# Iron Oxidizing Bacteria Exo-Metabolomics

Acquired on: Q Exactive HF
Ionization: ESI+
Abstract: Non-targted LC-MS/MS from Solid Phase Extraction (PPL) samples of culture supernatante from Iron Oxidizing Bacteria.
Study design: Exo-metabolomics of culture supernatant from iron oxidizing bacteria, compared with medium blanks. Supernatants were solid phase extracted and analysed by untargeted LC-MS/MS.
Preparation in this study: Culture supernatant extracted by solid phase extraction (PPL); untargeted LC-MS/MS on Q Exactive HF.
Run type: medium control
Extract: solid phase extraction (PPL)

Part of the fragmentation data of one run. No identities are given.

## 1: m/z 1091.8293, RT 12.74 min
Intense: 413.3405 | Moderate: 147.1857 340.2514 | Faint: 276.7427 303.3167 318.1811 318.2226

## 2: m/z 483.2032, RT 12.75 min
Intense: 74.0970 | Moderate: 57.0706 303.3388 | Faint: 354.0647

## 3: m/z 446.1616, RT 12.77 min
Intense: 115.9644 133.9748 213.9315 231.9420 | Moderate: 74.0971 145.0157 155.9956 173.0477 241.1099 377.1123 | Faint: 155.0369 156.9906 161.0110 211.0995

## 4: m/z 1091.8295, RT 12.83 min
Intense: 413.3405 | Moderate: 147.1856 340.2511 | Faint: 89.9184 303.3249

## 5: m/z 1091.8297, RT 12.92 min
Intense: 413.3404 | Moderate: 147.1858 340.2510 | Faint: 275.9619 303.3357 319.1480 319.1894

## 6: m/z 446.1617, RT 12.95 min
Intense: 115.9643 133.9748 213.9313 231.9423 | Moderate: 74.0971 145.0159 155.0366 155.9953 173.0469 211.0990 241.1092 377.1149 | Faint: 128.0008 156.9911

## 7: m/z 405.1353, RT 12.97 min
Intense: 115.9644 133.9748 | Moderate: 145.0158 155.9952 213.9313 231.9419 241.1097 | Faint: 128.0006 143.0004 155.0366 156.9905 173.0468 211.0990 303.3187

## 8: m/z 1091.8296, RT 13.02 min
Intense: 413.3409 | Moderate: 147.1858 340.2530 | Faint: 276.3401 303.3221 318.7202

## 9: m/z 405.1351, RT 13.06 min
Intense: 115.9643 133.9748 | Moderate: 145.0158 155.9954 156.9904 213.9318 231.9420 241.1091 | Faint: 131.0003 143.0006 155.0371 161.0103 173.0471 211.0990

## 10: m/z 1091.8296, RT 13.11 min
Intense: 413.3405 | Moderate: 147.1857 340.2518 | Faint: 276.0749 276.1134 303.3148 303.3487 319.0061 319.0461

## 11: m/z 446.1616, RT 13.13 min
Intense: 115.9644 133.9748 | Moderate: 74.0971 145.0160 155.9955 213.9317 231.9421 241.1099 | Faint: 155.0367 156.9905 173.0474 211.0985 282.1366 377.1140

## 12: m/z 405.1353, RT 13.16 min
Intense: 115.9644 133.9748 | Moderate: 145.0156 155.9954 156.9908 213.9313 231.9423 241.1097 | Faint: 131.0000 143.0002 155.0363 161.0106 173.0478 211.0996

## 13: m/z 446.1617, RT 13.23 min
Intense: 115.9644 133.9749 231.9422 | Moderate: 74.0970 145.0160 155.9954 211.0992 213.9313 217.0991 241.1099 377.1143 | Faint: 155.0366 156.9908 173.0473

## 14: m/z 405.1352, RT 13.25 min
Intense: 115.9643 133.9747 | Moderate: 145.0158 155.9957 156.9904 173.0468 213.9318 231.9417 241.1093 | Faint: 128.0007 131.0004 155.0366 161.0111 211.0992

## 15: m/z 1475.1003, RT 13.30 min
Intense: 384.2782 413.3405 457.3673 | Moderate: 304.3215 | Faint: 114.8418 147.1860 194.9285 249.7871 281.0024 303.3274 340.2522 611.9354

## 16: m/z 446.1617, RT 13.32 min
Intense: 115.9644 133.9747 231.9422 | Moderate: 74.0971 145.0158 155.9955 213.9314 241.1098 | Faint: 140.0002 143.0001 155.0368 156.9905 173.0470 211.0989

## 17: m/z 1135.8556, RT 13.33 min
Intense: 304.3212 384.2780 413.3405 457.3672 | Moderate: 147.1856 | Faint: 297.3465 303.3136 303.3493 340.2525

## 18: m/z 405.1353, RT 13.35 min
Intense: 115.9643 133.9746 | Moderate: 145.0157 155.9954 173.0471 211.0990 213.9314 231.9422 241.1089 | Faint: 131.0002 143.0002 155.0365 156.9908 161.0107

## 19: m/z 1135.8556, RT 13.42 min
Intense: 304.3216 384.2775 413.3409 457.3677 | Moderate: 147.1858 303.3361 | Faint: 202.7940 318.3605 340.2504 434.3117 439.7180 516.7369

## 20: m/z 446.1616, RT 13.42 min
Intense: 115.9643 133.9747 231.9419 | Moderate: 74.0970 145.0155 155.9951 173.0466 213.9313 241.1096 377.1121 | Faint: 140.0003 155.0359 156.9905 211.0995

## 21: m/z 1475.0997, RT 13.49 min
Intense: 384.2773 413.3406 457.3669 | Moderate: 304.3211 | Faint: 147.1850 303.3344 340.2510 651.9872 1057.4746

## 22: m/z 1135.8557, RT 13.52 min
Intense: 304.3202 384.2776 413.3402 457.3669 | Moderate: 147.1858 303.3435 340.2513 | Faint: 303.3014 448.0517 722.1420 751.0797 1107.9619

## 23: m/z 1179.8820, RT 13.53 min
Intense: 348.3470 | Moderate: 218.9427 304.3218 384.2781 457.3661 | Faint: 148.0007 303.3360 413.3385 428.3047 745.5147

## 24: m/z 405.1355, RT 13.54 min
Intense: 115.9644 133.9748 | Moderate: 143.0002 145.0161 155.0365 155.9956 211.0994 213.9314 231.9414 241.1092 | Faint: 128.0012 156.9908 161.0101 173.0473

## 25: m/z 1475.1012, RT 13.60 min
Intense: 384.2795 413.3405 457.3663 | Moderate: 304.3215 | Faint: 105.0151 147.1855 302.0968 340.2531 409.8610 413.4014 419.9893 441.8244

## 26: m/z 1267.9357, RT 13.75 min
Intense: 348.3471 | Moderate: 217.8551 392.3737 428.3057 | Faint: 158.0848 303.3309 501.3930 997.2982

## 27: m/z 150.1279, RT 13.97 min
Intense: 67.9355 126.9722 140.9513 150.1276 | Moderate: 51.9407 128.9515 144.9826 146.9744 | Faint: 68.9434 85.9459 105.9633 118.9434 122.0966 131.9511

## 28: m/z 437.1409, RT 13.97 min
Intense: 74.0970 116.9722 191.0364 205.0520 207.0314 233.0834 246.0914 334.1674 414.1238 432.1346 | Moderate: 181.0156 208.0396 232.0758 437.1381

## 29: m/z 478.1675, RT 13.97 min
Intense: 414.1242 432.1351 | Moderate: 116.9722 191.0365 205.0520 207.0315 232.0760 233.0835 246.0914 334.1676 409.1194 437.1380 | Faint: 208.0397 311.1515

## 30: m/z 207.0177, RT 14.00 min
Intense: 115.9643 133.9747 | Moderate: 184.0017 | Faint: 116.9723 142.9747 156.9908 165.9910
